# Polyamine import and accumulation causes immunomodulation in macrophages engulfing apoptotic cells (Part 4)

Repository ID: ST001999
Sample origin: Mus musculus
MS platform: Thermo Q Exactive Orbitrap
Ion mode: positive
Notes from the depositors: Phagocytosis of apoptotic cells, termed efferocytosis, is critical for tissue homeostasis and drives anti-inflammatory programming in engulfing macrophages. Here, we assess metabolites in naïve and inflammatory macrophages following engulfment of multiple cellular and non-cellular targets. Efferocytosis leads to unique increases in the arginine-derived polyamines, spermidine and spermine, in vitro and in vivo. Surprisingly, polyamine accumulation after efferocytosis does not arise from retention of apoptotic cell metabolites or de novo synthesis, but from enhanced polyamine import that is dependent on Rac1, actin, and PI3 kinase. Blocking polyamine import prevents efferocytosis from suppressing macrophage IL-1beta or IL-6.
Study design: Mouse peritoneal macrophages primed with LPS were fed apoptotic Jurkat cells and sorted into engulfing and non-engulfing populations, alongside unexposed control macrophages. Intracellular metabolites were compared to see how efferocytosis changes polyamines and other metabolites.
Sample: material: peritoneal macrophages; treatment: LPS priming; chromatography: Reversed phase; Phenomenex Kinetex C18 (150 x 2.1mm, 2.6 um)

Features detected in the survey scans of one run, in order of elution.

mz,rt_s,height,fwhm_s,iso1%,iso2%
164.070,27,5.0e4,12,-,-
82.066,27,5.0e4,13,-,-
142.050,27,3.8e4,2,-,-
195.138,27,4.5e4,7,-,-
108.537,27,4.4e4,2,-,-
128.082,27,4.0e4,3,-,-
254.948,28,5.9e4,4,-,-
83.086,28,4.9e4,5,-,-
97.029,28,4.6e4,4,-,-
107.518,28,4.6e4,4,-,-
178.086,28,4.0e4,8,-,-
83.038,29,5.2e4,2,-,-
109.524,29,6.5e4,6,-,-
109.516,29,5.5e4,4,-,-
85.060,29,4.9e4,17,-,-
115.038,29,4.7e4,4,-,-
133.968,29,4.6e4,11,-,-
201.972,29,4.5e4,4,-,-
287.888,29,4.0e4,4,-,-
100.932,29,3.7e4,3,-,-
124.076,29,3.7e4,2,-,-
81.521,30,1.4e6,2,-,-
140.070,30,6.2e4,7,-,-
154.996,30,5.2e4,4,-,-
187.096,30,5.2e4,10,-,-
161.003,30,5.1e4,6,-,-
176.952,30,4.7e4,5,-,-
170.469,30,4.6e4,2,-,-
94.006,30,4.1e4,2,-,-
83.064,30,1.7e5,9,-,-
83.064,31,6.1e4,6,-,-
71.061,31,4.7e4,6,-,-
101.509,31,5.3e4,12,-,-
293.097,31,4.7e4,6,-,-
171.034,31,4.3e4,6,-,-
160.116,31,4.6e4,13,-,-
199.029,31,4.4e4,3,-,-
159.965,32,6.4e4,5,-,-
156.065,32,3.9e4,3,-,-
113.024,32,3.8e4,7,-,-
81.521,32,1.5e6,3,-,-
129.055,32,4.5e4,4,-,-
136.087,32,4.1e4,3,-,-
224.988,32,3.9e4,4,-,-
86.024,33,3.7e4,2,-,-
110.522,33,8.4e5,4,-,-
94.545,34,2.5e5,3,-,-
100.033,34,8.5e5,1,-,-
82.022,34,2.8e5,2,-,-
158.981,34,1.2e5,3,-,-
182.993,34,8.1e4,5,-,-
154.997,34,7.5e4,3,-,-
116.036,34,4.8e5,3,-,-
271.916,34,4.3e5,2,-,-
129.979,34,4.1e5,3,-,-
155.013,34,3.9e5,2,-,-
156.984,34,3.6e5,2,-,-
107.529,34,3.3e5,2,-,-
104.529,34,3.0e5,3,-,-
91.524,34,2.8e5,3,-,-
218.033,34,2.4e5,2,-,-
312.942,34,2.1e5,2,-,-
253.010,34,1.9e5,2,-,-
112.029,34,1.8e5,2,-,-
127.544,34,1.5e5,2,-,-
186.018,34,1.2e5,2,-,-
121.034,34,1.1e5,2,-,-
133.968,34,1.1e5,2,-,-
97.534,34,1.0e5,1,-,-
109.042,34,1.0e5,3,-,-
187.002,34,9.4e4,2,-,-
184.003,34,9.2e4,2,-,-
198.010,34,8.3e4,2,-,-
83.038,35,1.2e6,2,-,-
141.051,35,1.1e6,2,13,12
276.026,35,2.9e5,2,-,-
119.037,35,2.8e5,3,-,-
141.006,35,1.9e5,1,-,-
74.531,35,1.2e5,2,-,-
172.028,35,1.2e5,3,-,-
174.994,35,8.2e4,2,-,-
146.980,35,5.7e4,15,-,-
94.546,35,1.5e6,2,-,-
73.532,35,8.7e5,2,-,-
343.144,35,8.4e5,2,27,-
152.036,35,8.4e5,2,9,-
235.000,35,8.3e5,3,-,-
94.547,35,7.8e5,2,-,-
124.041,35,7.2e5,2,-,-
164.067,35,6.9e5,2,-,-
83.039,35,6.2e5,2,-,-
82.014,35,4.9e5,2,-,-
99.043,35,4.2e5,2,-,-
91.543,35,3.6e5,3,-,-
118.035,35,3.4e5,3,-,-
161.029,35,3.2e5,2,-,-
169.046,35,2.7e5,2,-,-
71.030,35,2.4e5,2,-,-
192.062,35,1.8e5,3,-,-
95.546,35,1.6e5,2,-,-
87.535,35,1.3e5,2,-,-
114.498,35,9.7e4,2,-,-
159.017,35,9.5e4,1,-,-
83.038,35,1.4e6,2,-,-
177.007,35,1.2e6,3,-,-
92.523,35,9.9e5,3,-,-
95.524,35,6.5e5,3,-,-
82.023,35,4.6e5,2,-,-
104.524,35,2.3e5,3,-,-
239.966,35,2.2e5,2,-,-
196.039,35,1.7e5,2,-,-
201.018,35,1.6e5,2,-,-
107.533,35,1.3e5,2,-,-
173.023,35,1.1e5,2,-,-
166.064,35,1.0e5,1,-,-
131.997,35,9.6e4,2,-,-
260.924,35,7.0e4,2,-,-
255.943,36,1.3e6,1,-,-
100.033,36,1.3e6,2,-,-
102.971,36,1.1e6,3,-,-
84.960,36,1.1e6,3,-,-
185.023,36,1.0e6,3,-,-
208.039,36,9.3e5,3,-,-
282.904,36,9.2e5,2,-,-
120.981,36,7.6e5,3,-,-
102.533,36,7.1e5,3,-,-
296.970,36,5.2e5,1,-,-
171.005,36,4.4e5,3,-,-
273.954,36,4.4e5,1,-,-
103.032,36,3.6e5,3,-,-
79.520,36,2.7e5,3,-,-
257.976,36,2.6e5,2,-,-
280.992,36,2.6e5,2,-,-
147.990,36,2.3e5,2,-,-
214.917,36,2.1e5,2,-,-
180.044,36,2.1e5,3,-,-
147.113,36,2.0e5,2,-,-
244.994,36,1.9e5,1,-,-
211.984,36,1.7e5,3,-,-
143.011,36,1.4e5,3,-,-
81.015,36,1.3e5,3,-,-
213.018,36,1.3e5,2,-,-
100.530,36,1.3e5,2,-,-
170.957,36,1.4e6,2,-,-
111.541,36,1.4e6,2,-,-
350.891,36,1.3e6,1,-,-
418.879,36,1.0e6,1,-,-
272.944,36,1.0e6,2,-,-
204.957,36,8.3e5,2,-,-
486.866,36,7.4e5,1,-,-
554.853,36,6.7e5,1,-,-
162.007,36,6.4e5,3,-,-
622.840,36,4.9e5,1,-,-
261.961,36,4.2e5,1,-,-
323.931,36,4.1e5,1,-,-
690.828,36,4.0e5,1,-,-
113.036,36,3.6e5,2,-,-
101.528,36,3.6e5,3,-,-
95.061,36,3.1e5,3,-,-
111.538,36,2.9e5,2,-,-
236.907,36,2.9e5,2,-,-
758.815,36,2.6e5,2,-,-
134.069,36,2.5e5,2,-,-
99.535,36,1.2e5,2,-,-
699.853,36,1.3e6,1,-,-
832.819,36,1.3e6,1,-,-
631.866,36,1.3e6,1,-,-
733.846,36,1.3e6,1,-,-
665.859,36,1.2e6,1,-,-
767.840,36,1.1e6,1,-,-
597.872,36,1.0e6,1,-,-
124.037,36,9.9e5,4,-,-
835.828,36,8.2e5,1,-,-
900.807,36,7.3e5,2,-,-
869.821,36,6.5e5,1,-,-
304.894,36,6.4e5,2,-,-
340.931,36,6.1e5,1,-,-
440.868,36,5.1e5,2,-,-
132.987,36,5.0e5,3,-,-
408.918,36,4.9e5,1,-,-
129.139,36,4.4e5,2,-,-
476.905,36,3.9e5,1,-,-
108.537,36,3.8e5,2,-,-
707.840,36,3.5e5,1,-,-
508.856,36,3.5e5,2,-,-
372.882,36,3.3e5,2,-,-
544.892,36,3.2e5,2,-,-
292.914,36,3.1e5,1,-,-
576.844,36,3.0e5,2,-,-
268.961,36,3.0e5,2,-,-
203.223,36,2.6e5,2,-,-
612.879,36,2.3e5,1,-,-
270.977,36,2.0e5,1,-,-
117.139,36,1.9e5,3,-,-
120.987,36,1.9e5,2,-,-
712.818,36,1.9e5,1,-,-
113.529,36,1.8e5,2,-,-
161.018,36,1.8e5,2,-,-
274.941,36,1.6e5,1,-,-
801.834,37,1.0e6,1,-,-
